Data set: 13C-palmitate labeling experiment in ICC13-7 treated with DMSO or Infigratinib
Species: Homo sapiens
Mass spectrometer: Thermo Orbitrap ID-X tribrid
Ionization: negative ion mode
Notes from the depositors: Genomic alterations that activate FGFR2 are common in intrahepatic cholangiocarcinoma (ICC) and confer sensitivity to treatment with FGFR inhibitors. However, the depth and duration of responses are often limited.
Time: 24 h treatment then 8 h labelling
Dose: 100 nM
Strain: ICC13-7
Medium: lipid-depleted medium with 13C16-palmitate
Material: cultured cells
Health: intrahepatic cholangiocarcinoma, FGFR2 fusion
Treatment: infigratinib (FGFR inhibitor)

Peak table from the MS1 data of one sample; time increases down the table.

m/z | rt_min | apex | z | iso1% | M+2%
117.929 | 6.38 | 1.8e5 | - | - | -
132.012 | 6.38 | 1.2e5 | - | - | -
178.051 | 6.40 | 1.2e6 | 1 | 9 | 1
243.081 | 6.40 | 6.8e5 | 1 | 8 | -
176.047 | 6.40 | 2.5e5 | 1 | 17 | -
142.036 | 6.40 | 1.2e5 | - | - | -
178.051 | 6.42 | 4.8e5 | 1 | 21 | -
168.067 | 6.42 | 2.6e5 | - | - | -
117.056 | 6.42 | 2.2e5 | - | - | -
115.040 | 6.42 | 1.9e5 | - | - | -
140.986 | 6.42 | 1.7e5 | - | - | -
122.976 | 6.42 | 1.7e5 | - | - | -
141.924 | 6.42 | 1.1e5 | - | - | -
176.043 | 6.44 | 2.0e5 | 1 | 21 | 6
196.073 | 6.44 | 1.1e5 | - | - | -
152.002 | 6.46 | 8.8e5 | - | - | -
116.928 | 6.46 | 4.7e5 | - | - | -
132.012 | 6.46 | 1.4e5 | 1 | 3 | -
117.056 | 6.48 | 2.7e5 | 1 | 4 | -
185.082 | 6.48 | 1.9e5 | - | - | -
307.112 | 6.48 | 1.4e5 | - | - | -
251.071 | 6.48 | 8.3e4 | - | - | -
132.013 | 6.50 | 1.3e5 | 1 | 3 | -
124.991 | 6.52 | 9.9e5 | - | - | -
122.976 | 6.52 | 1.6e5 | - | - | -
194.049 | 6.52 | 1.5e5 | - | - | -
184.020 | 6.52 | 1.1e5 | 2 | 24 | -
131.010 | 6.52 | 1.0e5 | - | - | -
213.078 | 6.52 | 9.9e4 | - | - | -
124.991 | 6.54 | 4.2e5 | - | - | -
130.051 | 6.54 | 2.8e5 | - | - | -
114.936 | 6.54 | 1.0e5 | - | - | -
180.058 | 6.56 | 4.3e5 | - | - | -
143.057 | 6.56 | 3.4e5 | - | - | -
88.040 | 6.56 | 3.4e5 | - | - | -
134.047 | 6.56 | 1.9e5 | - | - | -
301.056 | 6.56 | 1.7e5 | 1 | 15 | -
485.197 | 6.56 | 9.4e4 | - | - | -
175.043 | 6.57 | 1.3e6 | - | - | -
124.991 | 6.57 | 5.4e5 | 1 | 6 | 9
132.012 | 6.57 | 1.5e5 | 1 | 5 | -
134.895 | 6.57 | 1.2e5 | - | - | -
207.069 | 6.60 | 1.2e6 | - | - | -
193.054 | 6.60 | 2.8e5 | - | - | -
176.043 | 6.60 | 2.1e5 | 1 | 7 | 9
185.082 | 6.60 | 1.9e5 | - | - | -
168.067 | 6.60 | 1.4e5 | - | - | -
177.040 | 6.60 | 1.3e5 | 1 | 10 | -
134.047 | 6.64 | 5.2e5 | - | - | -
178.051 | 6.64 | 4.5e5 | - | - | -
180.058 | 6.64 | 3.2e5 | - | - | -
130.051 | 6.64 | 2.6e5 | - | - | -
103.040 | 6.64 | 2.0e5 | - | - | -
143.057 | 6.64 | 1.6e5 | - | - | -
344.102 | 6.64 | 1.1e5 | - | - | -
181.051 | 6.64 | 8.6e4 | - | - | -
194.049 | 6.64 | 8.5e4 | - | - | -
124.991 | 6.65 | 7.6e5 | 1 | 4 | 14
134.047 | 6.65 | 2.7e5 | - | - | -
160.062 | 6.65 | 9.4e4 | - | - | -
116.929 | 6.68 | 1.2e6 | - | - | -
134.047 | 6.69 | 1.1e6 | 1 | 1 | -
157.051 | 6.69 | 2.5e5 | - | - | -
134.895 | 6.69 | 2.2e5 | - | - | -
152.002 | 6.72 | 3.7e5 | - | - | -
178.051 | 6.72 | 3.3e5 | - | - | -
128.035 | 6.72 | 1.0e5 | - | - | -
257.070 | 6.72 | 9.2e4 | - | - | -
181.051 | 6.72 | 9.0e4 | - | - | -
443.187 | 6.76 | 1.4e6 | 1 | 12 | -
136.040 | 6.76 | 2.1e5 | - | - | -
117.929 | 6.76 | 1.1e5 | 1 | 12 | -
187.042 | 6.76 | 1.0e5 | 1 | 8 | -
112.015 | 6.76 | 9.9e4 | - | - | -
141.924 | 6.76 | 8.0e4 | - | - | -
132.012 | 6.77 | 1.1e5 | - | - | -
134.047 | 6.80 | 9.8e5 | 1 | 5 | 2
136.040 | 6.80 | 4.9e5 | 1 | 5 | -
112.052 | 6.80 | 2.4e5 | - | - | -
178.051 | 6.80 | 2.3e5 | - | - | -
172.991 | 6.80 | 2.0e5 | 1 | 5 | -
180.058 | 6.80 | 1.5e5 | - | - | -
114.936 | 6.80 | 1.2e5 | - | - | -
181.051 | 6.80 | 1.2e5 | 1 | 11 | -
145.073 | 6.80 | 1.1e5 | - | - | -
135.029 | 6.80 | 8.5e4 | - | - | -
103.040 | 6.81 | 2.6e5 | - | - | -
112.052 | 6.81 | 1.2e5 | - | - | -
238.095 | 6.83 | 1.4e6 | 1 | 6 | 5
116.929 | 6.83 | 9.9e5 | - | - | -
134.047 | 6.83 | 9.7e5 | 1 | 5 | 2
112.052 | 6.83 | 4.8e5 | - | - | -
299.122 | 6.83 | 2.4e5 | - | - | -
681.285 | 6.83 | 1.4e5 | - | - | -
96.977 | 6.83 | 1.2e5 | - | - | -
189.058 | 6.83 | 1.0e5 | - | - | -
134.047 | 6.85 | 3.3e5 | 1 | 15 | -
130.051 | 6.85 | 2.4e5 | 1 | 7 | -
128.035 | 6.87 | 1.5e6 | - | - | -
80.917 | 6.87 | 9.8e5 | - | - | -
